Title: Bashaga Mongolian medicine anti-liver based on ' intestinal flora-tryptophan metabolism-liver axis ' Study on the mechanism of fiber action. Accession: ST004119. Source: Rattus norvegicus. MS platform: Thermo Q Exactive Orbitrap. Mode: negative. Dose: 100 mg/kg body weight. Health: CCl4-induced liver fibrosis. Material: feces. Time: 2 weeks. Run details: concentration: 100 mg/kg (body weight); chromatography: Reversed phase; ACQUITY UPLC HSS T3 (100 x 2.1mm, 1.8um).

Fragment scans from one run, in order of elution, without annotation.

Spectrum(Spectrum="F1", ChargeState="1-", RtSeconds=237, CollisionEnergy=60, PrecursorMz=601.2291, peaks=[(59.012, 15), (61.987, 100), (79.956, 39), (80.964, 46), (96.958, 15), (109.028, 14), (121.028, 15), (135.044, 30), (137.023, 70), (165.018, 16)])

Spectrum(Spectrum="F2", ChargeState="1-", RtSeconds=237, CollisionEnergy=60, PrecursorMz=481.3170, peaks=[(53.920, 5), (54.996, 7), (57.033, 8), (61.987, 100), (79.956, 43), (80.964, 13), (96.959, 30), (128.995, 7), (337.982, 6)])

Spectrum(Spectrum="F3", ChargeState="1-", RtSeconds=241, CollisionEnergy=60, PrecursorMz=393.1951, peaks=[(79.956, 100), (80.964, 5)])

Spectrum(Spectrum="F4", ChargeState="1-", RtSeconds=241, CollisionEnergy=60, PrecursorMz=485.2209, peaks=[(61.987, 19), (79.956, 100), (80.964, 15), (96.959, 12)])

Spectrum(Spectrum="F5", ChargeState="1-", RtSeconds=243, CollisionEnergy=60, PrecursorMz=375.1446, peaks=[(57.033, 6), (59.012, 100), (61.987, 54), (79.956, 35), (80.964, 6), (108.020, 37), (119.049, 9), (121.028, 55), (134.036, 14), (135.044, 92)])

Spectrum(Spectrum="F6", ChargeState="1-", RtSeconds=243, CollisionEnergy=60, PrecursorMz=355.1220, peaks=[(79.956, 100), (80.964, 5)])

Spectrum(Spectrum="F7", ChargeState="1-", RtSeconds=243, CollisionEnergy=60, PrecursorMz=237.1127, peaks=[(56.161, 63), (77.004, 71), (81.033, 91), (92.340, 88), (92.345, 79), (130.775, 100)])

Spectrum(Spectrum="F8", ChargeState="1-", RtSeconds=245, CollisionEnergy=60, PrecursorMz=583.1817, peaks=[(59.012, 63), (61.987, 100), (79.956, 24), (96.958, 44), (108.020, 16), (119.049, 18), (121.028, 14), (135.044, 59), (251.071, 41), (267.065, 13)])

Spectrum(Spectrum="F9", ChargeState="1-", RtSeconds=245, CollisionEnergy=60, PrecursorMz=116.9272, peaks=[(99.924, 100), (100.924, 8), (116.927, 14)])

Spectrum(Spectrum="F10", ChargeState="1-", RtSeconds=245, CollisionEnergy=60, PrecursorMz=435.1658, peaks=[(59.012, 54), (61.987, 26), (79.956, 24), (80.964, 22), (123.007, 8), (123.044, 29), (149.023, 10), (150.031, 100), (151.039, 8), (165.055, 12)])

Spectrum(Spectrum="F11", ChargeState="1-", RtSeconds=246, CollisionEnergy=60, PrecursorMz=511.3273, peaks=[(61.987, 94), (79.956, 100), (80.964, 37), (93.039, 18), (96.958, 82), (171.864, 20), (394.814, 21)])

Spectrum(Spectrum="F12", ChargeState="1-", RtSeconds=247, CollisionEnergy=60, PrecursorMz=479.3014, peaks=[(61.987, 100), (75.060, 11), (79.956, 30), (87.086, 13), (96.959, 26), (172.136, 14)])

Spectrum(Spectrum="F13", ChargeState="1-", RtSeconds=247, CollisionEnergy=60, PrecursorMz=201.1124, peaks=[(128.974, 78), (139.112, 100), (148.184, 65), (190.091, 64)])

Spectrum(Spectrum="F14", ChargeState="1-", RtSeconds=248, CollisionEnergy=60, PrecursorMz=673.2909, peaks=[(79.956, 51), (80.964, 100)])

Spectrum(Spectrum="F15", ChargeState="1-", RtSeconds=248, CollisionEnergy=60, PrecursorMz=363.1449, peaks=[(57.033, 80), (61.987, 100), (96.959, 96), (109.064, 88), (157.205, 96), (171.081, 88), (196.119, 75), (257.152, 87), (305.319, 79), (324.113, 82)])

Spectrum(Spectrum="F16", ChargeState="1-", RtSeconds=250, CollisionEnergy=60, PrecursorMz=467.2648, peaks=[(61.987, 58), (79.956, 100), (80.964, 48), (90.066, 11), (101.139, 13), (115.919, 12), (122.948, 14), (130.899, 12), (292.859, 13)])

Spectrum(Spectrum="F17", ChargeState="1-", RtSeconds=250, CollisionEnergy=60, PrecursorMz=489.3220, peaks=[(61.987, 82), (79.956, 100), (80.963, 33), (96.959, 96), (127.133, 17), (129.830, 17), (138.944, 18), (152.040, 20), (428.474, 28)])

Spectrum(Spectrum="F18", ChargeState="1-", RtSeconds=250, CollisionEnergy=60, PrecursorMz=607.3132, peaks=[(61.987, 100), (95.036, 20), (121.052, 35), (136.075, 96), (164.915, 21)])

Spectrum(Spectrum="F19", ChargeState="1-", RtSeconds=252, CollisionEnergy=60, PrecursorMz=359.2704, peaks=[(57.052, 47), (74.058, 62), (75.082, 55), (79.956, 100), (80.964, 79), (93.033, 79), (122.035, 73), (268.265, 69)])

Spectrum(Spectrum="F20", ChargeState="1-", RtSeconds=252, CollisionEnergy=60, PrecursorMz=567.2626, peaks=[(55.999, 5), (59.012, 5), (61.987, 32), (76.938, 5), (79.956, 53), (80.963, 10), (95.951, 11), (96.959, 100), (203.156, 6), (219.812, 6)])

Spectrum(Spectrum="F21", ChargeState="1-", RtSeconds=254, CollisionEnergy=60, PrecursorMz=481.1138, peaks=[(57.033, 56), (61.987, 100), (65.002, 23), (68.966, 10), (79.956, 68), (80.964, 14), (83.012, 12), (124.016, 16)])

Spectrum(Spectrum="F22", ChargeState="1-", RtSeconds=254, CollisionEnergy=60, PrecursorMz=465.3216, peaks=[(61.987, 100), (78.957, 15), (79.956, 61), (80.963, 19), (96.959, 17), (121.085, 16), (154.146, 14), (158.018, 15), (257.846, 15), (433.114, 17)])

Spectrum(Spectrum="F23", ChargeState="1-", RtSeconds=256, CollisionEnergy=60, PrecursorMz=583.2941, peaks=[(61.987, 61), (79.956, 53), (80.964, 12), (91.062, 7), (96.958, 100), (226.817, 8), (564.678, 10)])

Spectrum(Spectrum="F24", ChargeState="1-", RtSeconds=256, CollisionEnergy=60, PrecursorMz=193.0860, peaks=[(61.987, 46), (62.043, 7), (79.956, 11), (101.923, 100)])

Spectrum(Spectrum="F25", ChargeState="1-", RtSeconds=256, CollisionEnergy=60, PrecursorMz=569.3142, peaks=[(61.987, 26), (79.956, 29), (80.963, 8), (95.951, 23), (96.959, 100)])

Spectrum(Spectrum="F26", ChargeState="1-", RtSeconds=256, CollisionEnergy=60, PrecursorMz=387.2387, peaks=[(57.033, 19), (61.987, 25), (67.959, 18), (79.956, 100), (80.964, 26), (129.002, 21), (163.073, 21), (197.966, 18)])

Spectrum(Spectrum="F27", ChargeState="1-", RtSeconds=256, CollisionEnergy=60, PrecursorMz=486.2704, peaks=[(61.987, 100), (79.956, 35), (80.964, 6), (96.959, 31)])

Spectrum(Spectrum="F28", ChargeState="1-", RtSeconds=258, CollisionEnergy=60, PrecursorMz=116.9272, peaks=[(99.924, 100), (100.924, 9), (116.927, 16)])

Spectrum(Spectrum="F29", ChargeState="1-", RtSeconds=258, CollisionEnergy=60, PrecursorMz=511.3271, peaks=[(61.987, 70), (79.956, 67), (80.964, 100), (96.958, 26), (138.060, 17), (282.278, 20), (294.751, 17), (316.983, 15), (376.293, 16), (398.257, 17)])

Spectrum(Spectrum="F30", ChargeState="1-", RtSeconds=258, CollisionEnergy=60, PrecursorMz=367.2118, peaks=[(73.904, 85), (79.956, 100), (145.830, 87), (150.184, 91), (155.066, 99)])

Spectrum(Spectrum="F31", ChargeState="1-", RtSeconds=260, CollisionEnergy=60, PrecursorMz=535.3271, peaks=[(79.956, 100), (130.931, 60), (205.238, 76), (260.289, 68)])

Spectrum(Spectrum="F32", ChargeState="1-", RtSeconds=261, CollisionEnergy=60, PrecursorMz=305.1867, peaks=[(59.012, 100), (79.956, 38), (111.882, 19), (130.016, 19), (182.152, 21)])

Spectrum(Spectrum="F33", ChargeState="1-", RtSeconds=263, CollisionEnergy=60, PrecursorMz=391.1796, peaks=[(79.956, 47), (80.964, 100)])

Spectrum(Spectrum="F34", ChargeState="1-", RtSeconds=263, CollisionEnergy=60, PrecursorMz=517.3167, peaks=[(61.987, 100), (79.956, 78), (95.040, 46), (96.959, 95), (103.090, 42), (146.175, 46), (323.032, 45), (355.367, 47), (482.663, 48)])

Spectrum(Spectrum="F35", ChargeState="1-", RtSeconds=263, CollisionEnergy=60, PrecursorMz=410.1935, peaks=[(79.956, 43), (80.964, 100), (96.959, 53)])

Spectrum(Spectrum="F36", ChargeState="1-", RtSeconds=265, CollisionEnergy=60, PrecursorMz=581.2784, peaks=[(61.987, 68), (74.105, 8), (79.956, 16), (80.964, 13), (96.959, 100), (152.835, 9), (168.036, 9), (379.301, 10), (424.355, 10), (452.410, 11)])

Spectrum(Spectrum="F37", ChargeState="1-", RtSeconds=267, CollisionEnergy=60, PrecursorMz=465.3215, peaks=[(61.987, 95), (78.958, 100), (79.956, 82), (80.964, 49), (84.037, 39), (96.959, 58), (180.197, 42)])

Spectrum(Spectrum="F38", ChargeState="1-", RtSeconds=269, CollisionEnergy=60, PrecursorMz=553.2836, peaks=[(61.987, 17), (79.956, 44), (80.964, 6), (95.951, 30), (96.959, 100)])

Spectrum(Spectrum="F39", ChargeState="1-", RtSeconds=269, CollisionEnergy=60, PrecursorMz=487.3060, peaks=[(61.987, 27), (83.403, 13), (92.345, 28), (96.959, 100), (131.493, 16), (258.699, 15)])

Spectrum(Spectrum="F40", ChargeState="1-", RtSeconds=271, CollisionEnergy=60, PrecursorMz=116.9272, peaks=[(99.924, 100), (100.925, 9), (116.927, 16)])

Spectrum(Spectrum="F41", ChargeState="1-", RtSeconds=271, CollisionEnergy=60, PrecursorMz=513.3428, peaks=[(61.987, 100), (79.956, 49), (96.958, 37), (152.074, 21), (158.196, 27), (506.685, 25)])

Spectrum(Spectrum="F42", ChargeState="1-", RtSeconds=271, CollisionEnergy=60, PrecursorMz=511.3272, peaks=[(61.987, 100), (79.956, 83), (80.963, 47), (96.959, 90), (404.025, 55)])

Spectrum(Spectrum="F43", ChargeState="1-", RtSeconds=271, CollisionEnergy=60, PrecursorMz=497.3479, peaks=[(61.987, 46), (79.956, 100), (80.963, 25), (96.959, 38), (133.057, 22), (148.111, 21)])

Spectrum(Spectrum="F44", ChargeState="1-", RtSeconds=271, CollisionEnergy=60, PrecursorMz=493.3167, peaks=[(61.987, 95), (63.447, 25), (79.956, 27), (90.058, 23), (92.343, 100), (134.554, 24), (146.410, 27), (159.413, 28), (168.758, 27), (190.655, 25)])

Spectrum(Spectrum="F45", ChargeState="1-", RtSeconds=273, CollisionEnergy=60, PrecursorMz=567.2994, peaks=[(61.987, 37), (79.956, 77), (80.964, 8), (95.951, 32), (96.959, 100), (117.944, 9), (349.271, 9), (370.415, 9), (385.227, 9), (555.296, 10)])

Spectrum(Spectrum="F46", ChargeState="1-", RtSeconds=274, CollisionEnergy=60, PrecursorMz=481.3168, peaks=[(61.987, 63), (62.941, 53), (69.055, 47), (79.956, 100), (96.959, 100), (116.136, 48), (207.858, 52), (212.882, 58), (372.227, 59), (440.402, 59)])

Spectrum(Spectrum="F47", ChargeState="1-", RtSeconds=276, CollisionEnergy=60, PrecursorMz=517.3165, peaks=[(61.987, 100), (77.085, 40), (79.955, 38), (132.055, 41), (141.091, 39), (142.151, 40), (158.878, 42), (380.447, 48)])

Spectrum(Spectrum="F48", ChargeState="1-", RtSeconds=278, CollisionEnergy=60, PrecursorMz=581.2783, peaks=[(61.987, 4), (79.956, 39), (80.964, 7), (95.951, 17), (96.959, 100)])

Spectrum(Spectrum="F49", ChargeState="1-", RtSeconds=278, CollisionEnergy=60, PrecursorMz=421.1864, peaks=[(54.034, 6), (61.987, 100), (79.956, 11), (80.964, 8), (140.831, 7), (243.863, 7)])

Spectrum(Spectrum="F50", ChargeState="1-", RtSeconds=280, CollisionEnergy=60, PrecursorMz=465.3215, peaks=[(57.033, 30), (61.987, 53), (78.958, 100), (79.956, 24), (96.959, 32), (104.015, 19), (106.965, 22), (356.130, 22)])

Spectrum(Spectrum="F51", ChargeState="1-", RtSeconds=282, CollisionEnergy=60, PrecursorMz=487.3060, peaks=[(54.935, 5), (57.033, 7), (71.049, 8), (79.956, 11), (80.964, 8), (91.128, 6), (96.959, 100), (209.979, 7), (487.307, 27)])

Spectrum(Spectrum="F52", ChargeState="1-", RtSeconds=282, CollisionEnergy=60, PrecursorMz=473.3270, peaks=[(61.987, 67), (79.956, 87), (83.049, 72), (96.959, 100), (128.097, 61), (130.827, 62), (147.885, 60), (265.216, 61), (463.726, 63), (473.327, 81)])

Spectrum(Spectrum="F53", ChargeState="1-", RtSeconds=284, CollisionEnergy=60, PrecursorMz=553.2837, peaks=[(79.956, 19), (95.951, 11), (96.959, 100)])

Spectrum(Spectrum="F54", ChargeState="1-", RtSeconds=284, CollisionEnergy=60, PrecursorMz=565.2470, peaks=[(61.987, 26), (79.956, 100), (83.049, 28), (95.951, 35), (96.959, 72), (163.006, 8)])

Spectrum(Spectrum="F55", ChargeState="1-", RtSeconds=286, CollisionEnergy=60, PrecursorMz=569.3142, peaks=[(61.987, 14), (79.956, 39), (80.963, 12), (95.950, 11), (96.959, 100), (315.711, 7)])

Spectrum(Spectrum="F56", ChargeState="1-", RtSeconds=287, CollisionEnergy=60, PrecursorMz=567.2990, peaks=[(61.987, 23), (79.956, 67), (80.964, 5), (95.951, 27), (96.959, 100), (151.005, 5)])

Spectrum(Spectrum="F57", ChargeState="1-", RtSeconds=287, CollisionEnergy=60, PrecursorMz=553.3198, peaks=[(79.956, 30), (95.951, 12), (96.959, 100), (521.075, 4)])

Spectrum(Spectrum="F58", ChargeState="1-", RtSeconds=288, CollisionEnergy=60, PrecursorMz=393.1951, peaks=[(61.987, 7), (79.956, 74), (80.964, 100), (96.959, 10), (137.033, 5), (160.820, 6), (273.874, 6), (361.975, 6)])

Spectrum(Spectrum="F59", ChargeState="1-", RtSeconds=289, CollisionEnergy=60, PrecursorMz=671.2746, peaks=[(79.956, 13), (80.964, 100), (521.144, 5)])

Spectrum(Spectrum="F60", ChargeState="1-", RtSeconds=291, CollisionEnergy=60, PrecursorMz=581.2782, peaks=[(57.069, 7), (60.079, 8), (61.987, 13), (75.030, 8), (79.956, 68), (96.959, 100), (253.320, 8), (308.789, 11), (521.161, 11)])

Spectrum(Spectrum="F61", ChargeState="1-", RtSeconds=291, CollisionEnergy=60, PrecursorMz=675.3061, peaks=[(80.963, 100), (86.963, 52), (201.253, 72), (414.701, 70), (466.468, 74), (521.127, 73)])

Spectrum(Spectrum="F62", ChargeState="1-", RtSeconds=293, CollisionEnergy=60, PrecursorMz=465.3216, peaks=[(61.987, 63), (78.958, 100), (79.956, 84), (85.915, 43), (96.959, 83), (241.906, 77), (330.017, 48)])

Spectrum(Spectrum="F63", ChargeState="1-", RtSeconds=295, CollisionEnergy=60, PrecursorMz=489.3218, peaks=[(57.337, 10), (60.555, 8), (83.049, 100), (92.344, 43), (125.172, 10), (174.460, 12), (175.475, 11), (314.597, 14), (473.803, 11), (489.318, 15)])

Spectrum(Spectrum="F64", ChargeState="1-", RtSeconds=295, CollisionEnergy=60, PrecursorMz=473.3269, peaks=[(52.962, 62), (54.900, 64), (61.987, 100), (79.956, 100), (132.934, 77), (281.181, 76), (325.788, 81), (400.682, 84)])

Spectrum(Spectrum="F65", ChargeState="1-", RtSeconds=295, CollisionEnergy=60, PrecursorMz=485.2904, peaks=[(61.987, 62), (83.049, 40), (96.959, 100), (171.057, 30), (336.731, 26), (352.362, 32), (355.086, 27)])

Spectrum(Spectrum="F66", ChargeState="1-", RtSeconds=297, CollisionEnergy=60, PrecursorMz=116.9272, peaks=[(99.924, 100), (100.924, 8), (116.927, 15)])

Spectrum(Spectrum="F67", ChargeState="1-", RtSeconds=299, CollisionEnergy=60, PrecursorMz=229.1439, peaks=[(63.987, 76), (84.030, 98), (90.005, 91), (126.903, 100)])

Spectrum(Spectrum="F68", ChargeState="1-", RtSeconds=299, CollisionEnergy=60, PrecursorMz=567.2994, peaks=[(61.987, 48), (79.956, 50), (94.052, 13), (95.951, 15), (96.959, 100), (145.874, 13), (179.085, 13), (398.410, 12), (403.404, 15), (521.127, 16)])

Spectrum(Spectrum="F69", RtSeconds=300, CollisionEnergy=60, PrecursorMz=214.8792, peaks=[(61.987, 56), (122.893, 100), (144.008, 5)])

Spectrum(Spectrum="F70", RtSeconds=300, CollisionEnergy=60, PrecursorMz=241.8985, peaks=[(61.987, 19), (103.919, 100)])

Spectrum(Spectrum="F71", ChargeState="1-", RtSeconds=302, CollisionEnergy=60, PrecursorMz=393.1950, peaks=[(79.905, 7), (79.956, 10), (80.964, 100), (96.959, 37), (241.868, 7), (327.108, 8)])

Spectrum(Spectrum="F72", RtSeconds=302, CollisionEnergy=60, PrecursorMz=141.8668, peaks=[(84.921, 58), (99.576, 67), (108.505, 70), (119.437, 63), (124.077, 64), (141.867, 100)])

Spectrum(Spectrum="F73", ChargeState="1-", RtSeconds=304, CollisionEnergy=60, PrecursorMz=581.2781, peaks=[(61.987, 12), (79.956, 76), (96.959, 100), (116.876, 9), (245.153, 9), (372.800, 9), (512.190, 11)])

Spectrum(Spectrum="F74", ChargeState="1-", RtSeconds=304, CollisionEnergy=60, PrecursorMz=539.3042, peaks=[(61.987, 21), (79.956, 26), (96.959, 100), (121.011, 5), (149.930, 6), (232.804, 5), (433.040, 7), (436.898, 6), (484.270, 6), (521.071, 5)])

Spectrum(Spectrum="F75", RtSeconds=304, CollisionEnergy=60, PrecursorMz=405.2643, peaks=[(69.033, 99), (79.956, 79), (129.870, 67), (248.050, 69), (331.874, 72), (355.971, 74), (369.146, 78), (405.263, 100)])

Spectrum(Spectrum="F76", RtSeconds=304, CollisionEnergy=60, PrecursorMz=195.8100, peaks=[(61.987, 18), (103.919, 100)])

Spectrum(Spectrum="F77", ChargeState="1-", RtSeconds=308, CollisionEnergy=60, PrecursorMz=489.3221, peaks=[(67.880, 74), (68.965, 80), (74.089, 84), (83.049, 95), (256.851, 86), (402.228, 100), (407.033, 89), (413.398, 89)])

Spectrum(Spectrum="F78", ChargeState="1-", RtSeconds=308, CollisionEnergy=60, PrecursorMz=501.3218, peaks=[(61.987, 55), (237.249, 63), (282.307, 67), (501.321, 100)])

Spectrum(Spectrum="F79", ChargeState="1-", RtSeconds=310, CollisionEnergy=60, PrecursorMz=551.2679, peaks=[(61.987, 5), (67.054, 4), (79.956, 100), (80.963, 5), (83.049, 20), (95.951, 36), (96.959, 53), (163.006, 7)])

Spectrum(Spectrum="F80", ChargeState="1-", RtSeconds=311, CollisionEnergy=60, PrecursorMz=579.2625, peaks=[(79.956, 100), (83.049, 20), (95.951, 31), (96.959, 41), (163.005, 9), (487.215, 4)])

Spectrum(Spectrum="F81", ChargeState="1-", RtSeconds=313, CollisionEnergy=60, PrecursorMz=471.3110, peaks=[(61.987, 7), (79.956, 10), (96.959, 100), (150.867, 5)])

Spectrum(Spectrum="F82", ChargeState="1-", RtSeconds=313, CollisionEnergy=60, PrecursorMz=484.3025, peaks=[(61.987, 100)])

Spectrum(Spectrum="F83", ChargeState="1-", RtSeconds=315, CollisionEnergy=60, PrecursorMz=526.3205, peaks=[(61.987, 100), (63.910, 50), (65.895, 55), (79.956, 72), (80.964, 85), (96.959, 69), (329.313, 58), (341.840, 60), (394.943, 56), (478.725, 68)])

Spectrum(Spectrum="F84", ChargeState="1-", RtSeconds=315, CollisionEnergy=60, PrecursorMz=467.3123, peaks=[(57.033, 88), (58.028, 100), (59.012, 15), (64.089, 14), (96.958, 18), (305.976, 18)])

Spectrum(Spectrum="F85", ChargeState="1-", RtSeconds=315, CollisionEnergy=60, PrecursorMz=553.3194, peaks=[(61.987, 17), (79.956, 100), (81.952, 6), (95.951, 42), (96.959, 75), (216.123, 7), (407.077, 8)])

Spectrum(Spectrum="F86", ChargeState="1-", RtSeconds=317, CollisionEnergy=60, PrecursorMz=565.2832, peaks=[(79.956, 97), (95.951, 26), (96.086, 25), (96.958, 100), (401.338, 25), (469.420, 26)])

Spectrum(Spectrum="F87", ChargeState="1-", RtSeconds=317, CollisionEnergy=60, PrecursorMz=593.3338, peaks=[(59.012, 57), (61.025, 55), (115.868, 74), (134.096, 100), (234.133, 69), (294.261, 64), (533.129, 70)])

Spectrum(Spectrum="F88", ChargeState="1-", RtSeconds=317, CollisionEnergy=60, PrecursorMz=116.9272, peaks=[(99.924, 100), (100.924, 5), (116.927, 15)])

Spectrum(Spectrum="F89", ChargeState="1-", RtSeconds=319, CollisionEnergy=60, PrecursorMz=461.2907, peaks=[(61.987, 100), (80.963, 81), (109.944, 66), (265.795, 65), (271.900, 86)])

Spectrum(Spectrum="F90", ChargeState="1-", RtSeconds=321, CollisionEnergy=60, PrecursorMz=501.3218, peaks=[(61.987, 79), (83.049, 23), (85.982, 15), (96.959, 19), (96.965, 16), (450.676, 18), (501.322, 100)])

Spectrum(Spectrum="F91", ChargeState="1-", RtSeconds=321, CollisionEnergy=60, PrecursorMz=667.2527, peaks=[(61.987, 100), (67.945, 54), (103.919, 83), (110.941, 55), (223.128, 54), (259.830, 59), (293.097, 52), (341.900, 51), (510.806, 62), (520.816, 61)])

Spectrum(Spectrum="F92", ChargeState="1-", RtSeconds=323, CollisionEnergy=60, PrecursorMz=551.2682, peaks=[(61.987, 27), (79.956, 71), (80.964, 18), (96.959, 100), (98.068, 15), (246.899, 18)])

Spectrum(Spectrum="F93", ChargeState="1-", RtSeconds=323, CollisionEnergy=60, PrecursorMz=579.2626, peaks=[(61.987, 100), (79.956, 89), (96.959, 28), (147.131, 18), (199.225, 19), (261.115, 20)])

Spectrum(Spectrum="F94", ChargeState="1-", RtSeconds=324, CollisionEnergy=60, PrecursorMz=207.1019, peaks=[(61.987, 100), (81.033, 18), (137.004, 9), (149.059, 56), (177.055, 36)])

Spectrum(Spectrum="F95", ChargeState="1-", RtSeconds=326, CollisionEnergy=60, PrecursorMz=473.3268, peaks=[(181.922, 70), (182.879, 73), (229.965, 88), (236.865, 75), (245.046, 70), (473.326, 100)])

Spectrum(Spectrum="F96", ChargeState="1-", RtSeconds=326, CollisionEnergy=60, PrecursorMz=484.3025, peaks=[(61.987, 100), (92.339, 4), (92.344, 19)])

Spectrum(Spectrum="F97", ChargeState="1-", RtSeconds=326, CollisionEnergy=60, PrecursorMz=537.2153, peaks=[(55.055, 15), (61.987, 19), (78.957, 20), (79.956, 40), (96.959, 100), (165.026, 18), (207.796, 20), (358.043, 23), (517.741, 25), (521.095, 20)])

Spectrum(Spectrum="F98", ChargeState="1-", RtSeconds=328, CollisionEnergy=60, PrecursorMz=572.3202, peaks=[(61.987, 100), (71.972, 7), (437.758, 8), (498.411, 9), (521.118, 12)])

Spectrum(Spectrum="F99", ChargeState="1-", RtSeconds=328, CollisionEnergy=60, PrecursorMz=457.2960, peaks=[(61.987, 69), (73.028, 100), (101.033, 57), (145.948, 58), (154.075, 67), (207.856, 69), (271.066, 59)])

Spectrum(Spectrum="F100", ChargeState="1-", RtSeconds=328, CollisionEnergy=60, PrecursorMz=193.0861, peaks=[(61.987, 78), (101.923, 100), (121.918, 11), (177.055, 63), (193.087, 25)])
